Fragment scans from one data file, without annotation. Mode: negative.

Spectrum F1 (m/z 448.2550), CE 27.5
Vs [above 50% of base peak]: [61.988]
S [15-50%]: [152.996]
M [4-15%]: [59.014 / 78.959]
W [below 4%]: [173.045]

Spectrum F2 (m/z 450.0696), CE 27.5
Vs [above 50% of base peak]: [96.960]
S [15-50%]: [96.969]
M [4-15%]: [78.959 / 146.061]

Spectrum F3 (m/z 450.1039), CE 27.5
Vs [above 50% of base peak]: [61.988]
M [4-15%]: [93.035]
W [below 4%]: [173.046]

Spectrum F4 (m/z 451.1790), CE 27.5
Vs [above 50% of base peak]: [100.934 / 115.921]
M [4-15%]: [99.926 / 116.929 / 172.954 / 451.179]
W [below 4%]: [281.240]

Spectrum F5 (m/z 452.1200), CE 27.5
Vs [above 50% of base peak]: [61.988]

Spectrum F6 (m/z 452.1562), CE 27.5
Vs [above 50% of base peak]: [61.988]

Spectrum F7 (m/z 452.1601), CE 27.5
Vs [above 50% of base peak]: [392.139]
S [15-50%]: [346.133]
M [4-15%]: [61.988 / 121.066 / 304.122 / 332.118 / 348.149 / 350.129 / 374.129 / 393.142]

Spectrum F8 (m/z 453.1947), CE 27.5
Vs [above 50% of base peak]: [100.934 / 115.921 / 116.929 / 172.955]
S [15-50%]: [99.926]
M [4-15%]: [71.014 / 84.939 / 154.944 / 279.233 / 453.194]
W [below 4%]: [101.934]

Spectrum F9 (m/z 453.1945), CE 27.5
Vs [above 50% of base peak]: [115.921]
S [15-50%]: [100.934]
M [4-15%]: [99.926 / 116.929 / 172.954 / 453.195]

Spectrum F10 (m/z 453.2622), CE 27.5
Vs [above 50% of base peak]: [61.988 / 115.920 / 171.139 / 193.052 / 426.379]

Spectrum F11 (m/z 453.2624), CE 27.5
Vs [above 50% of base peak]: [61.988 / 69.811 / 69.815 / 98.226 / 184.886]
S [15-50%]: [52.880 / 62.133 / 62.528 / 63.458 / 82.233 / 82.307 / 82.472 / 95.266]

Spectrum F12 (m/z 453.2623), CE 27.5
Vs [above 50% of base peak]: [142.051]
S [15-50%]: [105.144 / 125.910 / 150.159 / 177.055 / 301.232 / 393.169 / 435.180]

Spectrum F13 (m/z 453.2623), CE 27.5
Vs [above 50% of base peak]: [255.233]
M [4-15%]: [71.014 / 236.070 / 304.893]

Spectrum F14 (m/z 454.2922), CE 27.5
Vs [above 50% of base peak]: [61.988]

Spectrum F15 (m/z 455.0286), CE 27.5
Vs [above 50% of base peak]: [116.929]
S [15-50%]: [135.045 / 179.035]
M [4-15%]: [61.988 / 99.926 / 100.934 / 115.921 / 341.088 / 455.029]
W [below 4%]: [59.014 / 117.929 / 411.039]

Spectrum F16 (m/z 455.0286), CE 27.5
Vs [above 50% of base peak]: [116.929]
S [15-50%]: [135.045 / 179.035]
M [4-15%]: [61.988 / 99.926 / 100.934 / 115.921 / 341.088 / 455.029]
W [below 4%]: [59.014 / 117.929 / 411.039]

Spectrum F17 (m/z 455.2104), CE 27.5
Vs [above 50% of base peak]: [100.934 / 115.921 / 116.929]
S [15-50%]: [99.926 / 172.955]
M [4-15%]: [71.014 / 84.939 / 154.944 / 281.247 / 455.212]
W [below 4%]: [144.960]

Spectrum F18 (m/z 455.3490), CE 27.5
Vs [above 50% of base peak]: [139.886 / 224.165 / 368.313]
S [15-50%]: [297.976]

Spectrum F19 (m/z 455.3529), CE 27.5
Vs [above 50% of base peak]: [455.353]

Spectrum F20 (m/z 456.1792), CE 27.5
Vs [above 50% of base peak]: [59.014 / 69.078 / 127.870 / 129.868 / 186.149 / 212.196 / 217.003 / 287.911 / 374.992 / 445.148]
S [15-50%]: [218.127]

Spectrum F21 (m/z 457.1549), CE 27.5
Vs [above 50% of base peak]: [120.997 / 457.154]
M [4-15%]: [74.991]
W [below 4%]: [59.014 / 71.014 / 207.084]

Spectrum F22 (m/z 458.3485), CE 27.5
Vs [above 50% of base peak]: [123.009 / 164.836 / 420.039]
S [15-50%]: [81.025 / 127.870 / 232.747 / 294.180 / 422.036]

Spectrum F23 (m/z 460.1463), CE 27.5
Vs [above 50% of base peak]: [61.988]

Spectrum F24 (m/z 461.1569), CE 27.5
Vs [above 50% of base peak]: [61.988]

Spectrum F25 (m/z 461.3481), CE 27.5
Vs [above 50% of base peak]: [59.014]

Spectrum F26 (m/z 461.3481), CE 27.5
Vs [above 50% of base peak]: [59.014]

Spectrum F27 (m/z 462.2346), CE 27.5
Vs [above 50% of base peak]: [61.988]
M [4-15%]: [59.014]

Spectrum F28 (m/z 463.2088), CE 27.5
Vs [above 50% of base peak]: [57.976 / 59.014 / 61.988 / 69.956 / 96.960 / 124.010 / 152.996 / 163.077 / 217.002 / 254.131 / 433.204]
S [15-50%]: [78.959 / 125.018 / 140.006 / 140.131 / 167.999 / 286.017 / 419.236]

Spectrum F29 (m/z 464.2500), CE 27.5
Vs [above 50% of base peak]: [61.988]
M [4-15%]: [78.959 / 152.996]

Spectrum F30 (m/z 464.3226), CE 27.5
Vs [above 50% of base peak]: [61.988]
M [4-15%]: [59.014]

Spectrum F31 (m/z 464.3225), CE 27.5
Vs [above 50% of base peak]: [61.988]
S [15-50%]: [282.252]
M [4-15%]: [281.249]
W [below 4%]: [78.959]

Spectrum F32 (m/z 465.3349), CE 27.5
Vs [above 50% of base peak]: [82.070 / 82.772 / 84.187 / 121.763 / 125.461 / 162.845 / 388.464]

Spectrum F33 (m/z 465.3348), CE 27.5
Vs [above 50% of base peak]: [50.806 / 51.451 / 83.803 / 206.724 / 237.663 / 249.585 / 303.482 / 326.825 / 388.395]

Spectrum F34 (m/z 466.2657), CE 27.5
Vs [above 50% of base peak]: [61.988]

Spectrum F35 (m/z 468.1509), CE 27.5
Vs [above 50% of base peak]: [61.988]

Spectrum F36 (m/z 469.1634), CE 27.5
Vs [above 50% of base peak]: [61.988 / 469.162]
S [15-50%]: [59.014 / 419.191]
M [4-15%]: [78.910 / 143.959 / 161.024 / 173.045 / 210.999 / 315.124 / 418.187]

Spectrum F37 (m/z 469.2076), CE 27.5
Vs [above 50% of base peak]: [59.014]

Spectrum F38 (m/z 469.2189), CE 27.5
Vs [above 50% of base peak]: [61.988]

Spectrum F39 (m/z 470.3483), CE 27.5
Vs [above 50% of base peak]: [335.331 / 397.330]
S [15-50%]: [161.106 / 299.902 / 380.654]

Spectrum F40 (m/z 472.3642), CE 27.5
Vs [above 50% of base peak]: [55.069 / 146.902 / 152.996 / 252.730 / 330.217]

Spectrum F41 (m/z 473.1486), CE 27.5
Vs [above 50% of base peak]: [120.997]
W [below 4%]: [128.035]

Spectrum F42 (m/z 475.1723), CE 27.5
Vs [above 50% of base peak]: [61.988]
W [below 4%]: [69.311]

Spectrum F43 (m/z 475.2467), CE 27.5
Vs [above 50% of base peak]: [59.014 / 61.988]
S [15-50%]: [171.007 / 277.217 / 306.306 / 413.345]

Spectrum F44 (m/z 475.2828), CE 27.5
Vs [above 50% of base peak]: [61.988 / 277.217]
S [15-50%]: [59.014 / 62.973 / 96.960 / 112.839 / 152.064 / 319.225]

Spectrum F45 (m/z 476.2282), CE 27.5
Vs [above 50% of base peak]: [59.014]

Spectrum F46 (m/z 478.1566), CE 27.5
Vs [above 50% of base peak]: [61.988]

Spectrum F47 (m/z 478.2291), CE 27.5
Vs [above 50% of base peak]: [61.988]

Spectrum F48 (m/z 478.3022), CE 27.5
Vs [above 50% of base peak]: [61.988]
M [4-15%]: [78.959]
W [below 4%]: [281.248]

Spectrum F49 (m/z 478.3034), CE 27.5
Vs [above 50% of base peak]: [61.988 / 78.959]
M [4-15%]: [96.970 / 152.996 / 171.006]
W [below 4%]: [281.248]

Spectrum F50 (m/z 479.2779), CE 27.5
Vs [above 50% of base peak]: [61.988 / 307.300 / 369.301 / 443.337]
S [15-50%]: [70.899 / 78.959 / 116.928 / 281.250 / 351.289 / 370.302]
M [4-15%]: [59.013 / 59.048 / 150.117]

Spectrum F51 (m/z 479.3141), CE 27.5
Vs [above 50% of base peak]: [307.300 / 369.301 / 443.338]
S [15-50%]: [351.290]
M [4-15%]: [61.988 / 281.250 / 444.340]
W [below 4%]: [308.303 / 351.329 / 369.347 / 370.304]

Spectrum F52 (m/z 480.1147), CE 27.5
Vs [above 50% of base peak]: [61.988]
W [below 4%]: [59.014]

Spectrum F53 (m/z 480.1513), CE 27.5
Vs [above 50% of base peak]: [61.988]

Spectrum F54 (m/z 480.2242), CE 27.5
Vs [above 50% of base peak]: [59.014]
M [4-15%]: [61.988]

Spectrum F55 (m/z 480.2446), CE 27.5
Vs [above 50% of base peak]: [61.988]

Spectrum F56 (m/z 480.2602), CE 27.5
Vs [above 50% of base peak]: [59.014]
M [4-15%]: [61.988]

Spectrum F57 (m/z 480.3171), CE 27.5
Vs [above 50% of base peak]: [61.988]

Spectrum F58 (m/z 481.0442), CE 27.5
Vs [above 50% of base peak]: [116.929]
M [4-15%]: [59.014 / 99.926 / 100.934 / 115.921 / 481.044]
W [below 4%]: [71.014 / 89.024 / 117.929 / 377.033 / 395.044 / 437.054]

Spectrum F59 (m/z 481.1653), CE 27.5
Vs [above 50% of base peak]: [253.217]
S [15-50%]: [239.071 / 241.087 / 285.040 / 481.166]
M [4-15%]: [78.959 / 152.996 / 211.076 / 213.056 / 215.036 / 257.046 / 299.057 / 305.082 / 307.097 / 376.095 / 453.170]
W [below 4%]: [227.071 / 254.221]

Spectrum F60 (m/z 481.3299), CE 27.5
Vs [above 50% of base peak]: [78.959 / 152.996 / 245.043 / 253.218]
S [15-50%]: [171.006]
M [4-15%]: [54.902 / 61.988 / 81.982 / 99.074 / 279.233]

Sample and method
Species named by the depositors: Stemona japonica
Mass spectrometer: Q Exactive
Title: Reference metabolome of Stemona japonica, several tissues, redundant spectra removed
